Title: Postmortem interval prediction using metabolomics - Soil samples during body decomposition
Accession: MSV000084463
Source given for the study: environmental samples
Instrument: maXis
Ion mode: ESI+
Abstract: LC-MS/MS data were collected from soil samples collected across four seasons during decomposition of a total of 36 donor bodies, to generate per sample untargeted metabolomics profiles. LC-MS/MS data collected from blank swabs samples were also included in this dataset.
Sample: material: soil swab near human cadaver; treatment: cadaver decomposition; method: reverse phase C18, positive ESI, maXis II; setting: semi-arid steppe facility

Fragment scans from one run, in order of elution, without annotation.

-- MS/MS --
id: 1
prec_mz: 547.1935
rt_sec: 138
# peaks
167.942; 21
215.074; 20
224.069; 25
233.024; 33
233.049; 57
233.080; 197
234.095; 23
252.182; 24
269.108; 28
283.021; 24
286.963; 24
313.078; 21
335.903; 26
337.017; 20
337.100; 999
337.173; 27
338.043; 36
338.104; 281
339.107; 53
346.000; 24
347.099; 20
351.132; 18
403.200; 19
424.448; 49
467.087; 23
482.078; 22
512.772; 21
527.021; 30

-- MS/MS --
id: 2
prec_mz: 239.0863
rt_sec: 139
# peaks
86.102; 164
95.076; 85
105.028; 154
163.051; 335
163.069; 200
164.072; 142
167.071; 78
177.049; 149
193.094; 81
205.127; 122
209.083; 195
221.161; 112
222.073; 83
223.109; 29
223.132; 105
239.088; 999

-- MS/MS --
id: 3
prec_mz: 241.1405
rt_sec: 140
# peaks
126.056; 99
135.079; 90
162.063; 74
164.068; 53
165.056; 112
179.100; 172
181.052; 78
181.075; 82
185.060; 109
185.119; 80
189.119; 61
203.179; 57
215.010; 57
223.110; 111
225.149; 109
239.125; 84
241.137; 999

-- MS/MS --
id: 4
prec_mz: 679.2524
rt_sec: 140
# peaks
105.033; 24
116.044; 24
237.018; 14
243.105; 14
271.041; 14
291.084; 15
322.202; 18
336.868; 14
337.052; 46
337.102; 401
338.101; 100
339.108; 25
344.162; 13
356.219; 14
364.075; 13
364.692; 16
365.010; 27
365.076; 97
365.135; 999
365.187; 31
366.135; 273
367.101; 16
367.129; 27
461.114; 14
484.203; 21
485.081; 14
493.011; 14
605.261; 13

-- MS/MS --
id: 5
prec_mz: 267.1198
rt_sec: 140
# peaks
93.076; 172
121.100; 266
130.971; 161
160.082; 242
161.093; 182
171.079; 128
173.024; 246
181.048; 175
183.036; 158
183.135; 161
189.125; 104
209.087; 188
215.007; 128
221.102; 168
249.096; 155
261.992; 148
265.121; 283
265.247; 128
267.117; 999

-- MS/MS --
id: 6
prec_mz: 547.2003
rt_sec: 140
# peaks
149.060; 28
152.988; 24
157.021; 28
219.052; 39
227.076; 56
233.076; 195
233.994; 70
244.846; 27
257.039; 28
267.091; 30
309.120; 28
317.121; 31
325.186; 29
336.965; 24
337.046; 114
337.104; 999
338.108; 162
339.117; 58
346.079; 29
346.128; 25
365.134; 34
373.190; 24
382.055; 31
426.098; 24
439.126; 34
465.268; 34
480.484; 46
537.082; 28

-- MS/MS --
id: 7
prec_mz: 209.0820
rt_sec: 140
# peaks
105.033; 773
109.061; 213
115.078; 826
145.992; 746
149.054; 999
162.014; 613
164.075; 759
169.117; 986
179.037; 933
191.134; 879
191.153; 626

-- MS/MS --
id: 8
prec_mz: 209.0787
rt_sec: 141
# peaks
105.039; 728
109.065; 626
120.982; 457
122.067; 476
127.071; 420
149.062; 999
149.134; 486
165.119; 495
167.075; 514
169.127; 495
173.075; 439
181.011; 635
191.062; 439
194.062; 719
197.008; 579

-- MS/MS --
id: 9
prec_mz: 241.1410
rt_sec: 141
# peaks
89.053; 571
91.055; 500
147.085; 341
151.072; 634
163.079; 206
165.157; 357
171.001; 484
179.094; 325
183.177; 825
187.116; 111
189.125; 404
205.121; 365
207.139; 151
217.075; 365
219.014; 317
221.019; 143
222.124; 658
223.074; 999
223.170; 460
225.115; 404

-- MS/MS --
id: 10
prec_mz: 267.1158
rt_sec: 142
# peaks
95.091; 98
99.013; 145
99.042; 86
123.040; 61
143.111; 63
163.083; 91
185.126; 80
217.000; 70
220.072; 93
224.068; 94
224.110; 87
227.027; 93
241.064; 37
242.997; 82
247.080; 80
247.209; 52
248.167; 131
249.076; 103
249.112; 171
249.271; 47
251.068; 70
251.137; 115
261.033; 44
261.063; 101
265.209; 87
267.120; 999

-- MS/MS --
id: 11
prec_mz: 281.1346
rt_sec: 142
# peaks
105.028; 95
135.102; 104
149.130; 117
163.053; 123
165.167; 95
177.151; 97
180.137; 102
181.137; 93
185.116; 98
191.182; 124
198.177; 108
207.016; 110
216.118; 98
221.206; 97
225.181; 111
227.185; 128
234.053; 89
241.008; 97
259.038; 134
261.048; 102
263.098; 100
263.133; 124
263.239; 93
265.142; 108
265.246; 134
277.023; 87
279.074; 149
281.131; 999

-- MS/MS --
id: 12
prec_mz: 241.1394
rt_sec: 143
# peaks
107.088; 170
115.075; 216
121.105; 164
125.097; 127
126.060; 257
133.086; 161
135.077; 170
143.111; 93
153.093; 152
155.110; 161
164.085; 189
165.053; 99
172.974; 204
177.069; 118
195.028; 195
195.153; 139
199.059; 189
204.956; 74
216.764; 56
222.127; 195
223.074; 111
224.136; 105
225.111; 145
234.099; 235
241.141; 999

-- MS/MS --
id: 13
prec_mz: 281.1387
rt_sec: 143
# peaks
81.055; 307
83.030; 195
110.108; 214
113.093; 325
123.050; 232
123.116; 228
125.089; 237
149.133; 195
163.140; 274
171.106; 223
175.081; 237
186.035; 307
205.046; 390
207.073; 270
208.084; 181
213.177; 232
215.137; 237
217.026; 288
223.169; 302
237.111; 242
244.196; 191
245.089; 274
254.980; 204
265.089; 191
265.254; 999
272.151; 204
279.049; 270
279.091; 799

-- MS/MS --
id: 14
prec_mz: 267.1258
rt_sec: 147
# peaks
107.084; 101
125.091; 143
151.073; 97
156.089; 111
159.083; 262
161.052; 86
169.061; 90
169.125; 118
173.062; 162
181.053; 155
187.077; 113
189.051; 90
189.091; 94
189.132; 113
203.065; 101
204.063; 92
204.081; 113
205.144; 107
209.070; 101
216.036; 101
217.059; 105
231.103; 101
231.127; 99
249.083; 180
249.110; 999
250.079; 120
250.118; 172
250.155; 122

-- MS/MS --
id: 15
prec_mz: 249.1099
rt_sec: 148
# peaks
157.036; 60
158.060; 49
161.021; 62
162.080; 66
165.051; 61
165.085; 39
170.069; 53
171.089; 49
172.049; 48
172.079; 39
185.060; 59
187.065; 21
189.068; 71
189.092; 67
203.051; 73
204.076; 72
219.081; 77
221.074; 49
229.064; 49
231.080; 65
249.111; 999

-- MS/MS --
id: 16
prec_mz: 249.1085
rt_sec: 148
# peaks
84.057; 428
84.104; 642
147.984; 416
159.068; 416
159.084; 999
177.050; 523
187.076; 820
188.082; 725
190.100; 333
191.062; 488
205.085; 511
213.118; 523
215.021; 690
219.110; 381
221.051; 190
231.086; 440
231.106; 987
232.065; 868
233.101; 250

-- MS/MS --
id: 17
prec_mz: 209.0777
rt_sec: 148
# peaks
135.082; 248
147.085; 358
149.030; 283
149.061; 999
153.081; 289
159.034; 434
159.829; 124
160.994; 420
177.059; 510
191.115; 331
191.150; 241
192.066; 276
200.992; 310

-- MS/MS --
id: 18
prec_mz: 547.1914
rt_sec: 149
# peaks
109.023; 24
140.061; 26
145.043; 35
145.088; 32
205.054; 28
233.068; 175
234.064; 32
237.050; 29
245.144; 24
251.120; 35
255.039; 29
272.018; 33
277.944; 34
281.069; 23
288.013; 25
303.112; 30
307.123; 44
307.166; 28
325.084; 40
337.103; 999
338.093; 117
338.106; 125
339.107; 79
353.094; 31
363.054; 30
365.087; 27
365.124; 23
417.118; 27

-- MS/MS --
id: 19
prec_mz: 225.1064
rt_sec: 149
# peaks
105.033; 111
108.963; 123
119.087; 69
139.101; 92
139.116; 111
143.094; 134
147.114; 38
155.070; 92
161.954; 119
192.099; 113
206.061; 98
207.041; 67
207.070; 102
207.100; 109
207.135; 167
208.092; 123
208.147; 92
225.106; 999

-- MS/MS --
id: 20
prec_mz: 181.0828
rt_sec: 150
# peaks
99.045; 115
135.083; 33
141.964; 117
163.047; 143
163.114; 113
164.084; 113
181.084; 999

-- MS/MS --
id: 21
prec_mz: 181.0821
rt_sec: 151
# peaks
101.023; 155
121.071; 176
125.062; 161
125.088; 158
139.077; 150
139.110; 193
159.966; 409
181.083; 999

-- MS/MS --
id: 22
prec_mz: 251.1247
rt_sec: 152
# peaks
138.105; 661
151.074; 814
157.070; 999
178.026; 399
179.095; 568
192.064; 845
195.093; 523
203.096; 891
205.111; 738
229.073; 768
229.191; 784
234.095; 430

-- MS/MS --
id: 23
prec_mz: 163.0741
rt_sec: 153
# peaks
149.061; 157
163.076; 999

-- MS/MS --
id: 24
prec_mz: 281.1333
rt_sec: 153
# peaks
138.122; 191
141.073; 469
163.145; 382
174.098; 643
181.160; 434
189.157; 417
195.106; 591
196.026; 409
199.170; 339
204.085; 747
205.119; 921
205.173; 617
221.156; 469
227.186; 295
238.990; 261
239.058; 252
241.080; 547
246.227; 321
247.125; 791
247.240; 643
264.997; 235
265.138; 695
265.154; 999
279.119; 252
279.170; 348

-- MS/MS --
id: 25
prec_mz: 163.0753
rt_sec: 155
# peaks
105.034; 999
126.031; 405

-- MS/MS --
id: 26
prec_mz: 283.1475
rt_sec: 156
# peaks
135.113; 379
175.081; 310
177.136; 301
177.170; 439
181.158; 577
187.096; 379
195.111; 500
196.930; 319
205.109; 370
207.082; 267
208.997; 233
223.070; 301
227.159; 310
229.080; 370
231.107; 276
233.044; 344
234.102; 698
240.196; 422
247.069; 465
247.134; 276
247.255; 698
249.153; 551
265.143; 921
265.230; 655
265.257; 577
266.249; 560
267.185; 258
281.116; 999

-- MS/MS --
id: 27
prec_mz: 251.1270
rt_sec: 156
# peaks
95.082; 112
131.089; 112
175.077; 154
176.103; 45
191.074; 93
213.112; 98
214.124; 122
229.016; 135
232.122; 242
234.912; 42
249.064; 205
251.125; 999

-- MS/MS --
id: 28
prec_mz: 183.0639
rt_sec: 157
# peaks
95.034; 46
95.050; 111
97.063; 26
97.972; 53
109.101; 57
123.045; 324
123.075; 57
124.044; 43
141.967; 53
155.045; 54
155.072; 192
156.077; 107
159.966; 46
177.971; 36
183.063; 999

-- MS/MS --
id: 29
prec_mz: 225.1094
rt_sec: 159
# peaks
99.043; 121
101.062; 132
106.031; 110
109.089; 105
119.951; 138
121.025; 110
127.081; 116
130.997; 200
149.129; 31
151.120; 178
165.052; 130
165.088; 88
165.124; 57
166.095; 48
167.062; 119
169.085; 81
172.083; 206
180.086; 29
206.079; 97
209.150; 88
209.208; 44
225.110; 999

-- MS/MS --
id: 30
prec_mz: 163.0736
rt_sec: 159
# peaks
105.041; 95
130.999; 76
145.073; 90
150.053; 71
163.071; 999

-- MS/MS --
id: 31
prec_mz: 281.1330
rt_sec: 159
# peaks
97.071; 64
99.048; 54
101.064; 118
109.100; 65
125.091; 67
153.095; 83
153.131; 63
163.144; 103
181.156; 94
189.088; 83
190.060; 69
195.013; 63
195.105; 64
195.936; 82
199.203; 74
203.102; 54
205.129; 62
209.179; 54
211.091; 63
234.943; 88
247.236; 103
249.079; 55
251.019; 63
263.213; 58
265.132; 72
279.097; 65
279.175; 54
281.136; 999

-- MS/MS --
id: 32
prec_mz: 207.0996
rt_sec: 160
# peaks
83.045; 122
87.910; 93
106.020; 93
121.052; 151
149.048; 120
163.112; 124
176.071; 84
189.055; 120
189.091; 171
191.144; 218
207.100; 999

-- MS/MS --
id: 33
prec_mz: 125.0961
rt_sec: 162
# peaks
97.073; 366
97.098; 999

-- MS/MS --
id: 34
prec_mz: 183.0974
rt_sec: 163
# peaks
97.067; 102
141.959; 84
159.976; 163
166.088; 106
183.094; 999

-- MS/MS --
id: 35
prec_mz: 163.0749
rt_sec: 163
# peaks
105.036; 463
145.079; 77
151.006; 98
163.072; 999

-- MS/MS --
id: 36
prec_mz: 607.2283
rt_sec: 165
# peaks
152.045; 45
165.124; 45
181.060; 47
190.057; 47
259.123; 50
265.055; 46
265.097; 60
267.147; 44
291.121; 133
293.147; 70
295.149; 48
321.881; 45
337.102; 181
338.106; 57
355.150; 46
361.102; 49
365.051; 64
365.139; 196
366.056; 42
366.144; 141
429.133; 43
445.181; 117
446.169; 55
493.112; 46
585.530; 41
605.168; 57
605.239; 73
607.231; 999

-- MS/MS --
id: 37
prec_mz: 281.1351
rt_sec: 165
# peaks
85.100; 29
105.033; 93
109.051; 44
139.037; 30
143.100; 32
153.113; 37
155.089; 41
157.119; 41
165.038; 30
167.152; 46
171.132; 55
171.887; 31
187.071; 47
191.097; 37
197.008; 44
197.077; 27
202.999; 47
205.096; 57
215.025; 29
216.071; 54
235.074; 33
238.081; 36
239.058; 33
245.131; 27
263.087; 35
263.121; 35
263.242; 99
281.133; 999

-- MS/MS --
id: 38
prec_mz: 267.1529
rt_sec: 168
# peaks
93.066; 37
141.093; 41
149.137; 38
152.068; 50
173.058; 30
177.068; 33
187.075; 45
188.085; 43
189.094; 32
189.121; 57
191.096; 35
192.112; 35
194.087; 30
203.052; 30
205.062; 41
213.128; 32
217.082; 38
221.099; 36
231.145; 39
233.099; 29
237.058; 33
248.093; 39
249.113; 530
249.157; 33
250.113; 126
251.111; 34
265.114; 98
267.154; 999

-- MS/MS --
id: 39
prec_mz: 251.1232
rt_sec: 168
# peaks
99.037; 41
113.040; 61
127.073; 43
152.117; 69
169.121; 59
182.154; 65
187.071; 39
189.101; 63
206.117; 47
207.193; 62
209.902; 14
210.994; 27
211.091; 31
216.147; 38
221.050; 44
229.041; 56
234.114; 57
235.137; 46
243.041; 75
249.055; 48
251.123; 999

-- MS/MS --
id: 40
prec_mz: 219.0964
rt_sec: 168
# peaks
105.031; 448
105.058; 73
121.103; 186
132.943; 60
137.114; 46
173.105; 176
178.956; 123
183.128; 173
195.051; 202
197.012; 335
201.065; 139
201.122; 202
204.061; 100
215.024; 66
216.020; 86
217.147; 56
219.095; 999

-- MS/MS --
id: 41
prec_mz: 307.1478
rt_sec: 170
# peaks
103.039; 106
105.035; 159
127.029; 126
153.033; 173
167.076; 112
198.040; 85
198.089; 59
227.142; 73
247.125; 161
249.115; 79
251.128; 132
251.163; 81
261.128; 90
266.107; 102
277.101; 128
289.122; 35
291.115; 71
305.009; 112
305.114; 191
305.145; 175
305.172; 128
305.202; 67
307.148; 999

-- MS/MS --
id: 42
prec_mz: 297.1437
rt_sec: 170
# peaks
95.048; 300
131.069; 338
141.095; 300
163.113; 473
165.052; 451
181.108; 285
203.069; 331
223.059; 278
233.084; 398
237.055; 421
237.094; 421
239.110; 316
251.103; 458
253.110; 300
253.137; 368
256.241; 323
257.249; 999
273.179; 375
277.112; 391
279.114; 316
279.145; 578
279.175; 383
279.246; 360
280.143; 436
281.134; 331
295.027; 548
295.133; 556
295.161; 548

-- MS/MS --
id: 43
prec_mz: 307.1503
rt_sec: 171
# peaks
85.018; 71
87.034; 101
103.033; 141
103.046; 132
127.041; 331
145.041; 179
155.075; 129
155.109; 77
163.066; 77
181.054; 75
183.107; 108
188.053; 75
203.125; 71
205.070; 91
206.070; 166
220.874; 71
237.012; 77
247.140; 80
249.013; 77
252.168; 75
260.013; 68
270.126; 66
277.077; 83
291.116; 74
296.034; 74
305.058; 71
305.129; 159
307.149; 999

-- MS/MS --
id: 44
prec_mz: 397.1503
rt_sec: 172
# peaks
91.043; 189
91.059; 546
103.028; 252
127.037; 999
128.044; 228
145.048; 282
164.059; 171
169.076; 147
181.048; 201
181.078; 180
185.118; 336
201.008; 189
217.029; 165
217.080; 165
219.014; 165
235.078; 258
241.119; 207
244.075; 189
251.123; 591
267.069; 402
271.081; 342
273.064; 150
289.080; 174
307.106; 219
312.134; 204
356.098; 192
367.103; 162
395.211; 189

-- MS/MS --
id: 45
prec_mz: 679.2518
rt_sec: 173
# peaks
162.073; 18
181.056; 43
189.022; 19
224.075; 24
243.103; 22
280.113; 17
285.124; 18
298.140; 20
337.022; 44
337.107; 461
337.166; 21
338.043; 24
338.103; 103
339.077; 21
343.065; 17
343.111; 27
347.102; 15
351.182; 23
363.138; 16
365.134; 999
366.082; 46
366.142; 123
367.147; 79
367.209; 42
379.170; 16
393.115; 16
393.198; 18
394.179; 21

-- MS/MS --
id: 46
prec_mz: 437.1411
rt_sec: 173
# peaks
139.036; 111
155.060; 155
167.119; 141
175.070; 137
181.047; 144
182.052; 250
204.039; 111
204.137; 111
219.083; 118
221.109; 196
225.018; 160
233.079; 179
251.065; 111
267.156; 122
289.065; 130
327.120; 111
329.076; 130
351.187; 113
367.142; 132
375.138; 238
391.071; 118
401.043; 165
417.098; 177
417.159; 160
435.164; 243
435.204; 181
435.245; 146
437.142; 999

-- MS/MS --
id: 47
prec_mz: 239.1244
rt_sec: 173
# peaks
109.068; 165
117.098; 360
119.084; 325
123.081; 290
123.121; 402
127.149; 260
132.059; 248
141.084; 343
157.153; 408
161.070; 313
163.048; 195
163.074; 999
165.086; 414
175.117; 284
176.081; 290
179.119; 207
179.147; 325
181.050; 620
188.944; 124
191.068; 355
206.045; 106
220.113; 272
220.131; 449
221.122; 301
222.061; 124
222.757; 248
231.090; 230
239.123; 857

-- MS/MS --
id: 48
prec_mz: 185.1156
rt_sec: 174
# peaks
105.032; 74
121.098; 100
129.062; 111
139.117; 122
149.101; 79
162.098; 66
163.120; 62
167.068; 51
167.110; 177
169.087; 94
179.992; 94
181.124; 70
185.113; 999

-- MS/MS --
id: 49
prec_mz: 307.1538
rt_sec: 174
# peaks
145.052; 225
165.055; 27
168.016; 89
181.050; 167
187.119; 113
217.967; 111
233.035; 142
233.070; 116
243.063; 111
249.039; 71
251.126; 85
271.131; 82
283.039; 91
289.149; 134
289.251; 125
300.940; 76
305.073; 78
305.093; 80
305.230; 98
307.152; 999

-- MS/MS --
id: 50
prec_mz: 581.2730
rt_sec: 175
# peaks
123.045; 16
151.042; 18
165.090; 18
226.900; 16
233.084; 15
251.130; 16
265.094; 19
265.135; 51
267.050; 16
267.076; 23
267.153; 999
268.154; 124
269.115; 25
269.169; 24
291.061; 14
305.077; 18
311.063; 30
337.059; 41
337.104; 110
337.154; 17
338.068; 17
338.113; 71
339.123; 18
365.042; 14
365.108; 14
365.148; 30
437.989; 15
506.206; 16

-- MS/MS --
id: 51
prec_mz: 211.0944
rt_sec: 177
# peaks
91.017; 108
91.054; 196
105.032; 416
106.032; 91
112.087; 100
143.046; 105
149.015; 120
149.062; 999
150.068; 211
153.094; 134
160.976; 188
167.137; 77
171.065; 142
175.117; 145
193.166; 233
195.092; 148
196.973; 111
209.108; 85
